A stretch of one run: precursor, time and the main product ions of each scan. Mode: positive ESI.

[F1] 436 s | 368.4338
175.066: 9
242.168: 9
268.257: 8
284.293: 100
285.309: 27
311.255: 9
324.344: 13
366.385: 13

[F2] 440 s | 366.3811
284.295: 100
285.302: 21
366.380: 13

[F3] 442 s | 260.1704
133.047: 5
134.100: 5
146.061: 11
147.069: 25
148.071: 8
153.091: 5
158.060: 5
159.067: 5
161.047: 5
170.058: 5
175.061: 100
176.064: 34
179.034: 5
186.054: 7
188.071: 18
190.081: 5
200.104: 4
203.083: 4
214.080: 4
258.149: 14

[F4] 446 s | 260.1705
93.061: 7
130.064: 7
146.058: 9
147.070: 16
159.071: 6
161.046: 7
175.062: 100
176.069: 19
184.074: 5
186.051: 15
188.068: 36
189.073: 18
200.103: 8
258.147: 9

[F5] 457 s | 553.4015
180.957: 9
198.080: 8
263.198: 17
270.189: 12
286.175: 11
288.163: 8
302.178: 9
312.164: 5
313.179: 100
314.182: 12
414.272: 8
550.619: 20
551.366: 20
551.675: 9

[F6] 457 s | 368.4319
149.135: 42
195.951: 80
217.084: 54
226.192: 44
284.293: 100
324.157: 58
326.180: 44
327.182: 42

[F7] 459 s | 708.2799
299.022: 12
301.022: 4
317.043: 5
383.081: 5
433.116: 8
611.168: 7
651.197: 15
652.206: 7
653.200: 8
667.232: 100
667.737: 4
668.237: 34
669.230: 43
670.229: 14

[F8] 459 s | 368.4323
162.091: 40
260.163: 30
284.216: 39
284.291: 100
298.290: 45
325.317: 42
366.320: 48

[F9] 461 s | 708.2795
215.144: 5
223.049: 5
279.109: 7
299.031: 7
301.015: 7
315.056: 11
317.032: 14
333.051: 8
344.023: 7
383.090: 14
384.084: 6
385.072: 7
399.105: 7
401.163: 5
403.108: 6
409.099: 5
415.101: 6
417.126: 17
418.084: 5
433.002: 5
433.116: 6
435.106: 6
461.055: 5
477.162: 9
595.127: 5
613.177: 5
651.205: 22
652.190: 21
653.195: 21
667.233: 100
667.727: 6
668.237: 39
669.230: 56
670.235: 25
671.208: 10
685.250: 6

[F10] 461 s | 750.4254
617.506: 5
653.322: 4
693.336: 11
709.373: 100
710.380: 37
711.373: 51
712.375: 15

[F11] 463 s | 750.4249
693.338: 15
694.348: 5
695.348: 6
709.372: 100
710.375: 59
711.372: 54
712.376: 15

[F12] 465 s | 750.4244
693.345: 10
694.338: 4
695.334: 4
709.373: 100
710.379: 41
711.373: 48
712.379: 11

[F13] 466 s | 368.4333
161.102: 21
252.124: 20
268.253: 19
284.289: 100
290.199: 23
319.058: 23
366.368: 21

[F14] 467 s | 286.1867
110.106: 7
118.070: 6
132.085: 7
133.046: 9
134.067: 7
146.058: 19
147.068: 12
158.059: 6
160.068: 7
166.938: 7
174.053: 27
175.061: 100
176.063: 12
183.054: 9
184.091: 9
186.054: 98
187.055: 8
188.068: 32
189.088: 10
190.079: 7
198.089: 6
199.058: 5
201.094: 7
202.079: 6
205.092: 5
240.228: 11
268.158: 7
284.193: 5
284.324: 8

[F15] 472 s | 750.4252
186.903: 10
226.948: 13
243.933: 7
265.960: 7
294.163: 7
356.239: 9
372.233: 12
398.199: 8
562.810: 9
615.482: 7
655.319: 8
679.431: 10
693.338: 17
695.326: 11
696.373: 6
704.681: 8
709.372: 100
710.374: 27
711.366: 52
712.380: 14
713.358: 5

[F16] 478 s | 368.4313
283.258: 45
284.294: 100
285.298: 83
352.316: 66

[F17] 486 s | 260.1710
97.038: 12
146.057: 12
147.071: 25
151.041: 11
162.056: 11
170.051: 10
175.062: 100
176.068: 12
186.057: 23
187.062: 18
188.070: 31
189.134: 8
192.073: 16
202.084: 12
220.100: 9
258.146: 23

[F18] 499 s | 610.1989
84.039: 7
93.068: 10
149.046: 23
167.054: 10
168.054: 8
221.082: 26
230.113: 8
239.099: 48
240.092: 10
241.098: 18
281.050: 25
281.143: 7
282.052: 8
285.010: 28
286.019: 11
299.062: 63
300.063: 19
301.062: 9
303.015: 12
304.979: 7
326.976: 10
355.071: 100
356.077: 18
357.067: 29
360.032: 8
372.092: 8
373.084: 7
400.981: 23
401.980: 17
402.986: 8
415.047: 15
418.997: 23
419.996: 10
420.997: 12
566.269: 14
606.440: 10

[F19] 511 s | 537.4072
145.016: 73
277.149: 43
322.967: 55
369.211: 100
456.719: 64
497.287: 45
517.312: 43
535.318: 45

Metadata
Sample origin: Pseudomonas aeruginosa
MS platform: microTOF LC
Strain: PA14
Extract: ethyl acetate/methanol
Genotype: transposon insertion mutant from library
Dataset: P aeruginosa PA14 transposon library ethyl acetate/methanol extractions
